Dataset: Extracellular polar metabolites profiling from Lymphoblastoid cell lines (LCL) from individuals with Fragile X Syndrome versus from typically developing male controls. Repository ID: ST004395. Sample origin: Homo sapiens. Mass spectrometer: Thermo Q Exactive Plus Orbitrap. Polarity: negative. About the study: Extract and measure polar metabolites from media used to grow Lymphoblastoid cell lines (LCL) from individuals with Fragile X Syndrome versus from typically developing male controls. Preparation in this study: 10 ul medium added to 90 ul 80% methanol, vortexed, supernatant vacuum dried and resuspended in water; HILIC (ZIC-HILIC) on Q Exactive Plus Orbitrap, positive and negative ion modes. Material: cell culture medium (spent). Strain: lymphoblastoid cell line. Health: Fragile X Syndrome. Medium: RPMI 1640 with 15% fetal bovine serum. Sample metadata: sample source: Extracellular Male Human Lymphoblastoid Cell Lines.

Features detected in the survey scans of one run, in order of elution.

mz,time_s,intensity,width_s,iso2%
99.044,437,6.2e4,9,-
227.069,437,5.6e4,7,-
238.073,437,5.5e4,4,-
226.084,437,4.9e4,4,-
294.893,437,4.8e4,10,-
254.116,437,4.4e4,4,-
484.999,437,4.6e4,14,-
99.007,438,2.4e5,20,-
296.885,438,1.9e5,13,-
114.026,438,1.3e5,14,-
167.027,438,1.1e5,7,-
117.020,438,8.9e4,10,-
193.035,438,7.5e4,6,-
124.039,438,7.2e4,14,-
277.073,438,6.9e4,11,-
486.999,438,6.3e4,12,47
300.882,438,6.1e4,11,-
146.081,438,6.1e4,9,-
226.976,438,5.8e4,9,-
115.050,438,5.0e4,6,-
88.996,438,4.5e4,23,-
300.889,439,7.0e4,14,-
298.886,440,2.4e5,13,-
255.735,440,2.2e5,13,-
295.886,440,2.0e5,12,-
102.055,440,2.0e5,17,-
129.018,440,2.0e5,19,-
292.887,440,1.7e5,11,-
294.885,440,1.6e5,13,-
297.886,440,1.3e5,13,-
297.686,440,9.6e4,10,-
140.045,440,8.2e4,19,-
299.685,440,7.0e4,12,-
449.029,440,6.8e4,10,-
151.061,440,6.4e4,13,-
257.732,440,5.3e4,10,-
164.065,440,4.9e4,6,-
253.737,440,2.9e5,13,-
340.911,441,4.0e5,9,-
246.947,441,3.6e5,10,-
